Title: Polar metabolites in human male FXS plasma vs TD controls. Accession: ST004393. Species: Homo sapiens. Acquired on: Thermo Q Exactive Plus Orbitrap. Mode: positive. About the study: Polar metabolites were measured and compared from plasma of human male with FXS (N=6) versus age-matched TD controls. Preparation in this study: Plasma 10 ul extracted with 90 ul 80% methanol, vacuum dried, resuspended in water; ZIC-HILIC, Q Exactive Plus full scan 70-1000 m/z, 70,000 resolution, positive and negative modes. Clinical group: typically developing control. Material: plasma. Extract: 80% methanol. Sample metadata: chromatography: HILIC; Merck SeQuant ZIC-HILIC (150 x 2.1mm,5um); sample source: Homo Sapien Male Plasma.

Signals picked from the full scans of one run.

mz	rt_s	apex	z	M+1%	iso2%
514.312	319	9.7e4	-	-	-
283.163	319	9.6e4	-	-	-
216.170	319	8.9e4	-	-	-
246.108	319	6.6e4	-	-	-
262.164	320	5.8e5	-	-	-
309.178	320	2.4e5	-	-	-
287.196	320	2.0e5	-	-	-
222.116	320	1.5e5	-	-	-
180.088	320	1.1e5	-	-	-
210.123	320	1.1e5	-	-	-
175.086	320	1.0e5	-	-	-
112.095	320	9.5e4	-	-	-
198.149	320	7.6e4	-	-	-
786.598	320	7.5e4	-	-	-
118.134	320	6.7e4	-	-	-
207.076	320	6.1e4	-	-	-
164.070	320	5.5e4	-	-	-
144.109	322	4.8e5	-	-	-
172.116	322	3.6e5	-	-	-
98.097	322	2.7e5	-	-	-
205.118	322	2.4e5	-	-	-
321.217	322	2.1e5	-	-	-
240.123	322	1.6e5	-	-	-
370.233	322	1.2e5	-	-	-
144.078	322	1.1e5	-	-	-
210.095	322	1.0e5	-	-	-
203.081	322	9.5e4	-	-	-
187.071	322	7.2e4	-	-	-
174.097	323	1.1e5	-	-	-
326.192	323	1.1e5	-	-	-
109.064	323	1.0e5	-	-	-
107.061	324	2.7e5	-	-	-
221.092	324	2.0e5	-	-	-
232.040	324	1.5e5	-	-	-
186.076	324	1.3e5	-	-	-
144.047	324	9.7e4	-	-	-
172.133	324	7.9e4	-	-	-
182.081	324	7.9e4	-	-	-
192.138	324	7.8e4	-	-	-
227.113	326	4.4e5	-	-	-
210.079	326	1.9e5	-	-	-
162.076	326	1.7e5	-	-	-
125.084	326	1.3e5	-	-	-
198.124	326	1.2e5	-	-	-
222.112	326	1.2e5	-	-	-
164.107	326	8.9e4	-	-	-
251.054	326	8.6e4	-	-	-
111.055	327	3.8e5	-	-	-
176.066	327	2.3e5	-	-	-
355.368	327	9.5e4	-	-	-
191.186	327	6.2e4	-	-	-
219.170	329	5.7e5	-	-	-
161.092	329	2.2e5	-	-	-
182.129	329	1.6e5	-	-	-
129.066	329	1.6e5	-	-	-
105.045	329	1.1e5	-	-	-
137.107	329	8.9e4	-	-	-
128.107	329	7.4e4	-	-	-
114.091	330	3.8e5	-	-	-
198.087	330	3.4e5	-	-	-
204.138	330	1.7e5	-	-	-
200.058	330	1.3e5	-	-	-
204.029	330	1.2e5	-	-	-
236.072	330	7.9e4	-	-	-
106.053	330	7.4e4	-	-	-
205.120	332	3.4e5	-	-	-
151.144	332	1.9e5	-	-	-
208.108	332	1.2e5	-	-	-
111.044	332	7.7e4	-	-	-
145.049	333	4.1e5	-	-	-
175.144	333	4.0e5	-	-	-
150.077	333	3.5e5	-	-	-
343.200	333	2.3e5	-	-	-
360.179	333	2.1e5	-	-	-
132.121	333	1.4e5	-	-	-
283.069	333	1.4e5	-	-	-
197.092	333	1.1e5	-	-	-
73.085	333	1.1e5	-	-	-
299.136	333	9.2e4	-	-	-
171.153	333	7.3e4	-	-	-
160.097	334	2.3e5	-	-	-
184.064	334	2.1e5	-	-	-
159.149	334	1.3e5	-	-	-
92.111	336	6.1e5	-	-	-
205.120	336	4.2e5	-	-	-
204.152	336	2.3e5	-	-	-
197.128	336	1.7e5	-	-	-
82.066	336	1.7e5	-	-	-
87.094	336	1.4e5	-	-	-
239.248	336	1.0e5	-	-	-
112.076	336	1.0e5	-	-	-
247.092	337	3.6e5	-	-	-
118.104	337	3.2e5	-	-	-
134.081	337	3.1e5	-	-	-
133.099	337	1.9e5	-	-	-
90.055	337	1.4e5	-	-	-
118.060	337	1.2e5	-	-	-
321.201	339	2.3e5	-	-	-
333.168	339	1.5e5	-	-	-
193.133	339	1.5e5	-	-	-
228.123	339	1.0e5	-	-	-
119.093	340	4.4e5	-	-	-
223.165	340	2.6e5	-	-	-
174.128	340	1.9e5	-	-	-
167.118	340	1.6e5	-	-	-
87.094	340	1.5e5	-	-	-
372.318	342	2.3e5	-	-	-
136.021	342	1.9e5	-	-	-
155.045	342	1.7e5	-	-	-
97.178	342	8.7e4	-	-	-
194.092	343	2.1e5	-	-	-
288.191	344	3.5e5	-	-	-
176.139	344	3.1e5	-	-	-
221.186	344	2.6e5	-	-	-
125.082	344	1.8e5	-	-	-
109.063	344	1.7e5	-	-	-
138.049	346	5.1e5	-	-	-
102.055	346	4.6e5	-	-	-
295.201	346	3.9e5	-	-	-
216.084	346	1.6e5	-	-	-
230.186	347	1.7e5	-	-	-
87.027	349	2.5e5	-	-	-
130.065	349	1.9e5	-	-	-
283.074	349	1.6e5	-	-	-
175.144	349	1.6e5	-	-	-
284.070	349	1.3e5	-	-	-
227.079	350	5.6e5	1	19	-
248.149	350	3.0e5	-	-	-
170.060	350	3.0e5	-	-	-
206.094	350	1.9e5	-	-	-
158.165	350	8.4e4	-	-	-
164.092	351	4.5e5	-	-	-
188.062	351	2.3e5	-	-	-
160.076	351	1.5e5	-	-	-
243.053	351	1.4e5	-	-	-
284.196	351	1.3e5	-	-	-
150.112	351	7.9e4	-	-	-
163.112	353	8.1e4	-	-	-
295.107	354	1.3e5	-	-	-
186.149	354	1.3e5	-	-	-
179.154	354	1.3e5	-	-	-
313.118	354	1.1e5	-	-	-
124.039	354	1.1e5	-	-	-
213.159	354	1.0e5	-	-	-
144.138	354	9.5e4	-	-	-
149.082	354	8.5e4	-	-	-
235.086	354	8.1e4	-	-	-
183.092	356	3.7e5	-	-	-
339.373	356	2.1e5	-	-	-
267.112	356	1.9e5	-	-	-
269.128	356	1.5e5	-	-	-
157.076	356	1.5e5	-	-	-
258.108	356	1.3e5	-	-	-
236.072	356	1.3e5	-	-	-
183.079	356	1.2e5	-	-	-
221.092	356	1.2e5	-	-	-
128.082	356	1.0e5	-	-	-
368.424	356	7.1e4	-	-	-
263.123	357	4.0e5	-	-	-
100.051	357	2.5e5	-	-	-
121.040	357	2.3e5	-	-	-
251.117	357	1.9e5	-	-	-
367.150	357	8.0e4	-	-	-
136.097	357	7.4e4	-	-	-
174.112	359	2.1e5	-	-	-
99.056	359	1.7e5	-	-	-
171.092	359	1.5e5	-	-	-
167.093	359	1.3e5	-	-	-
173.071	359	1.2e5	-	-	-
134.118	359	9.8e4	-	-	-
124.041	359	9.5e4	-	-	-
96.064	359	7.9e4	-	-	-
280.139	360	4.9e5	-	-	-
246.108	360	3.3e5	-	-	-
136.043	360	1.9e5	-	-	-
302.120	360	1.7e5	-	-	-
215.081	360	1.3e5	-	-	-
239.091	360	9.9e4	-	-	-
72.045	360	7.5e4	-	-	-
296.045	360	5.3e4	-	-	-
428.275	361	1.7e5	-	-	-
265.097	361	1.3e5	-	-	-
200.128	361	8.1e4	-	-	-
201.087	361	7.6e4	-	-	-
213.065	361	7.5e4	-	-	-
93.045	361	6.9e4	-	-	-
201.160	361	4.6e4	-	-	-
178.086	363	2.5e5	-	-	-
132.066	363	1.2e5	-	-	-
179.081	363	1.1e5	-	-	-
275.160	363	8.6e4	-	-	-
163.116	363	7.7e4	-	-	-
168.149	364	1.2e5	-	-	-
116.143	364	8.3e4	-	-	-
103.087	364	7.4e4	-	-	-
257.113	364	7.0e4	-	-	-
167.101	364	6.8e4	-	-	-
144.927	364	6.6e4	-	-	-
152.057	364	5.4e4	-	-	-
137.059	366	1.8e5	-	-	-
142.050	366	1.4e5	-	-	-
87.056	366	6.6e4	-	-	-
282.202	366	5.3e4	-	-	-
142.097	367	2.6e5	-	-	-
130.061	367	2.2e5	-	-	-
138.066	367	1.4e5	-	-	-
163.098	367	1.4e5	-	-	-
112.040	367	1.1e5	-	-	-
197.092	367	1.1e5	-	-	-
192.138	367	8.5e4	-	-	-
189.131	367	7.1e4	-	-	-
207.124	367	6.4e4	-	-	-
207.017	367	6.0e4	-	-	-
355.368	367	5.6e4	-	-	-
111.055	369	5.4e5	-	-	-
150.077	369	4.9e5	-	-	-
114.103	369	4.7e5	-	-	-
161.128	369	3.5e5	-	-	-
201.123	369	3.3e5	-	-	-
99.092	369	2.9e5	-	-	-
137.071	369	2.6e5	-	-	-
123.092	369	2.2e5	-	-	-
125.107	369	2.1e5	-	-	-
155.118	369	2.0e5	-	-	-
199.086	369	1.8e5	-	-	-
129.139	369	1.8e5	-	-	-
222.112	369	1.6e5	-	-	-
167.118	369	1.6e5	-	-	-
119.118	369	1.5e5	-	-	-
191.081	369	1.3e5	-	-	-
228.071	369	1.2e5	-	-	-
295.128	369	1.1e5	-	-	-
161.071	369	9.3e4	-	-	-
200.139	369	9.2e4	-	-	-
239.248	369	9.2e4	-	-	-
136.076	369	9.1e4	-	-	-
261.088	369	8.7e4	-	-	-
202.108	369	8.2e4	-	-	-
224.112	369	8.0e4	-	-	-
196.133	369	8.0e4	-	-	-
136.056	369	6.9e4	-	-	-
150.091	369	6.9e4	-	-	-
101.116	369	6.8e4	-	-	-
239.160	369	6.7e4	-	-	-
146.129	369	5.9e4	-	-	-
177.113	369	5.7e4	-	-	-
211.144	369	5.6e4	-	-	-
158.129	370	3.8e5	-	-	-
159.076	370	2.0e5	-	-	-
168.113	370	1.6e5	-	-	-
204.134	370	1.5e5	-	-	-
185.071	370	1.4e5	-	-	-
520.508	370	1.1e5	-	-	-
190.050	370	9.7e4	-	-	-
130.097	370	8.7e4	-	-	-
220.118	370	7.9e4	-	-	-
177.095	370	6.2e4	-	-	-
212.212	370	5.9e4	-	-	-
261.144	371	2.2e5	-	-	-
267.058	371	1.5e5	-	-	-
208.133	371	1.2e5	-	-	-
244.049	371	9.7e4	-	-	-
182.048	371	9.1e4	-	-	-
246.094	371	8.5e4	-	-	-
227.102	371	6.3e4	-	-	-
182.081	373	8.8e4	-	-	-
170.117	374	1.4e5	-	-	-
203.052	374	8.5e4	-	-	-
70.066	376	4.0e5	-	-	-
89.108	376	2.9e5	-	-	-
128.954	376	1.3e5	-	-	-
209.092	376	1.3e5	-	-	-
128.107	376	5.8e4	-	-	-
146.117	377	6.1e5	1	12	-
186.124	377	4.9e5	-	-	-
165.102	377	3.7e5	-	-	-
181.097	377	3.4e5	-	-	-
208.144	377	3.2e5	-	-	-
183.113	377	2.7e5	-	-	-
120.102	377	2.1e5	-	-	-
190.097	377	1.6e5	-	-	-
187.144	377	1.4e5	-	-	-
184.108	377	1.3e5	-	-	-
137.107	377	1.2e5	-	-	-
173.092	377	1.1e5	-	-	-
135.092	377	1.1e5	-	-	-
160.901	377	8.9e4	-	-	-
114.078	377	7.9e4	-	-	-
206.092	377	7.5e4	-	-	-
210.133	377	6.4e4	-	-	-
187.108	379	4.6e5	-	-	-
197.128	379	3.2e5	-	-	-
211.107	379	1.9e5	-	-	-
204.087	379	1.7e5	-	-	-
157.170	379	1.1e5	-	-	-
210.112	379	1.1e5	-	-	-
170.099	379	9.8e4	-	-	-
177.138	379	9.0e4	-	-	-
146.137	379	8.3e4	-	-	-
105.099	379	6.3e4	-	-	-
75.056	379	6.1e4	-	-	-
160.062	379	5.5e4	-	-	-
162.076	380	2.1e5	-	-	-
116.107	380	2.0e5	-	-	-
122.071	380	1.6e5	-	-	-
225.123	380	1.0e5	-	-	-
169.133	380	9.2e4	-	-	-
189.113	380	8.0e4	-	-	-
133.133	380	7.7e4	-	-	-
122.086	380	7.1e4	-	-	-
88.079	380	5.4e4	-	-	-
192.074	382	3.9e5	-	-	-
127.050	382	3.5e5	-	-	-
178.107	382	1.4e5	-	-	-
188.092	382	9.6e4	-	-	-
118.123	382	8.7e4	-	-	-
221.186	382	6.5e4	-	-	-
147.055	382	6.4e4	-	-	-
89.079	383	4.3e5	-	-	-
257.074	383	3.9e5	-	-	-
244.079	383	1.7e5	-	-	-
381.079	383	1.4e5	-	-	-
223.107	383	1.2e5	-	-	-
184.144	383	1.0e5	-	-	-
112.100	383	8.3e4	-	-	-
188.139	383	7.2e4	-	-	-
119.084	384	4.0e5	-	-	-
198.123	384	1.9e5	-	-	-
161.096	384	9.8e4	-	-	-
336.120	384	9.3e4	-	-	-
71.061	384	9.0e4	-	-	-
321.081	384	8.3e4	-	-	-
196.097	384	8.2e4	-	-	-
161.092	384	6.7e4	-	-	-
248.170	384	6.4e4	-	-	-
196.063	386	2.4e5	-	-	-
314.138	386	2.4e5	-	-	-
238.086	386	2.0e5	-	-	-
298.161	386	1.9e5	-	-	-
142.086	386	1.7e5	-	-	-
343.063	386	1.3e5	-	-	-
105.045	386	1.3e5	-	-	-
175.108	386	1.1e5	-	-	-
103.123	386	9.6e4	-	-	-
119.060	386	8.9e4	-	-	-
96.064	386	8.4e4	-	-	-
186.076	386	8.1e4	-	-	-
159.113	387	5.5e5	-	-	-
76.095	387	5.2e5	-	-	-
162.050	387	4.7e5	-	-	-
96.081	387	3.4e5	-	-	-
222.116	387	2.1e5	-	-	-
73.078	387	1.9e5	-	-	-
374.213	387	1.2e5	-	-	-
356.217	387	1.2e5	-	-	-
200.058	387	1.0e5	-	-	-
198.052	387	1.0e5	-	-	-
758.568	387	9.9e4	-	-	-
221.128	387	8.9e4	-	-	-
177.087	387	8.5e4	-	-	-
365.207	387	6.7e4	-	-	-
198.112	387	6.5e4	-	-	-
217.154	389	5.9e5	-	-	-
144.113	389	4.3e5	-	-	-
79.042	389	2.0e5	-	-	-
214.099	389	1.7e5	-	-	-
160.133	389	1.5e5	-	-	-
160.108	389	1.5e5	-	-	-
182.117	389	1.4e5	-	-	-
304.175	389	1.2e5	-	-	-
154.053	389	1.1e5	-	-	-
217.118	389	1.1e5	-	-	-
112.076	389	1.0e5	-	-	-
114.128	389	9.1e4	-	-	-
147.149	389	8.5e4	-	-	-
496.339	389	8.4e4	-	-	-
145.049	389	8.2e4	-	-	-
209.128	389	7.7e4	-	-	-
80.050	390	3.0e5	-	-	-
118.092	390	2.4e5	-	-	-
222.108	390	1.8e5	-	-	-
131.082	390	1.7e5	-	-	-
212.084	390	1.4e5	-	-	-
118.100	390	1.1e5	-	-	-
178.097	390	9.3e4	-	-	-
215.102	390	9.1e4	-	-	-
157.045	390	8.0e4	-	-	-
171.153	390	6.5e4	-	-	-
100.076	391	4.6e5	-	-	-
155.154	391	2.0e5	-	-	-
226.107	391	1.9e5	-	-	-
212.085	391	1.3e5	-	-	-
277.199	391	1.3e5	-	-	-
184.073	391	1.1e5	-	-	-
147.076	391	1.1e5	-	-	-
383.217	391	9.3e4	-	-	-
160.181	391	9.2e4	-	-	-
193.108	391	6.1e4	-	-	-
193.097	393	2.6e5	-	-	-
365.105	393	2.0e5	-	-	-
